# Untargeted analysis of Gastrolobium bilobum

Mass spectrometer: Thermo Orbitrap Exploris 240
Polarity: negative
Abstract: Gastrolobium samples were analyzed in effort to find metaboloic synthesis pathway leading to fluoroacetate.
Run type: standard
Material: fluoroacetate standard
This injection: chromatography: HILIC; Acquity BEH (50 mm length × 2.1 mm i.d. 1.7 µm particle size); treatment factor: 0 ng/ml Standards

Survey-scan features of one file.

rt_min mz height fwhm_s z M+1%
1.85 400.836 2.6e4 2 - -
1.85 233.930 4.3e4 2 - -
1.85 322.914 3.2e4 3 - -
1.86 264.934 1.9e5 10 - -
1.86 384.862 1.4e5 11 - -
1.86 308.916 6.6e4 9 - -
1.86 239.903 3.2e4 2 - -
1.86 210.984 3.0e4 1 - -
1.86 262.976 3.2e4 4 - -
1.86 66.010 8.9e4 4 - -
1.86 230.998 3.1e4 2 - -
1.86 82.029 2.7e4 2 - -
1.86 123.902 7.2e4 11 - -
1.86 327.906 5.0e4 7 - -
1.86 84.991 4.1e4 14 - -
1.87 317.112 5.1e4 6 - -
1.87 207.919 4.3e4 1 - -
1.87 163.986 4.2e4 3 - -
1.87 244.985 1.0e5 13 - -
1.87 294.982 3.3e4 2 - -
1.87 125.900 3.2e4 10 - -
1.87 237.871 2.8e4 1 - -
1.87 410.865 1.2e5 8 - -
1.87 446.906 3.6e4 4 - -
1.87 145.051 3.5e4 4 - -
1.87 117.019 3.4e4 5 - -
1.87 478.852 6.6e4 5 - -
1.87 540.821 4.9e4 5 - -
1.87 444.891 4.6e4 2 - -
1.87 424.928 4.3e4 5 - -
1.87 79.018 4.2e4 4 - -
1.87 160.038 3.8e4 5 - -
1.87 236.759 2.9e4 1 - -
1.87 464.880 2.6e4 1 - -
1.88 332.922 2.3e5 8 - -
1.88 128.960 1.3e5 15 - -
1.88 80.002 5.1e4 1 - -
1.88 121.039 2.7e4 1 - -
1.88 395.894 6.7e4 4 - -
1.88 157.012 4.1e4 2 - -
1.88 181.976 3.6e4 6 - -
1.88 168.981 2.6e4 1 - -
1.88 118.016 2.5e4 1 - -
1.88 174.956 7.8e4 2 - -
1.88 134.047 5.9e4 6 - -
1.88 112.980 5.2e4 5 - -
1.88 176.817 3.1e4 2 - -
1.88 259.919 2.8e4 2 - -
1.88 333.938 6.9e4 7 - -
1.88 178.815 5.2e4 5 - -
1.88 411.881 3.6e4 3 - -
1.89 227.060 5.7e4 4 - -
1.89 179.056 5.6e4 4 - -
1.89 392.895 5.5e4 8 - -
1.89 546.839 4.4e4 6 - -
1.89 254.927 3.0e4 3 - -
1.89 468.897 1.9e5 4 - -
1.89 442.894 1.1e5 4 - -
1.89 112.999 8.1e4 6 - -
1.89 598.853 8.0e4 3 - -
1.89 318.952 5.8e4 1 - -
1.89 356.940 5.4e4 7 - -
1.89 187.098 4.2e4 10 - -
1.89 203.074 2.8e4 2 - -
1.89 462.878 2.5e5 8 - -
1.89 530.866 1.4e5 5 - -
1.89 374.907 1.2e5 9 - -
1.89 234.832 8.0e4 4 - -
1.89 288.954 4.6e4 3 - -
1.89 226.801 8.0e4 10 - -
1.89 230.970 6.2e4 2 - -
1.89 578.869 5.8e4 2 - -
1.89 100.905 5.6e4 2 - -
1.89 469.914 3.8e4 3 - -
1.89 371.901 3.4e4 6 - -
1.89 646.857 3.3e4 3 - -
1.89 703.844 2.5e4 2 - -
1.90 159.869 4.5e4 11 - -
1.90 161.046 4.5e4 7 - -
1.90 439.889 3.1e4 1 - -
1.90 400.909 2.1e5 4 - -
1.90 510.881 5.6e4 3 - -
1.90 490.900 4.1e4 4 - -
1.90 144.894 2.7e4 2 - -
1.90 224.803 1.3e5 10 - -
1.90 68.996 7.9e4 2 - -
1.90 227.059 5.8e4 3 - -
1.90 401.926 4.6e4 6 - -
1.90 538.884 3.8e4 1 - -
1.90 112.015 3.3e4 1 - -
1.90 155.874 2.2e5 13 - -
1.90 536.884 1.5e5 2 - -
1.90 558.887 4.4e4 1 - -
1.91 453.926 1.2e5 3 1 34
1.91 604.871 7.5e4 3 - -
1.91 223.798 3.9e4 4 - -
1.91 137.024 2.5e4 1 - -
1.91 250.965 5.3e4 1 - -
1.91 834.841 4.7e4 1 - -
1.91 100.905 3.9e4 2 - -
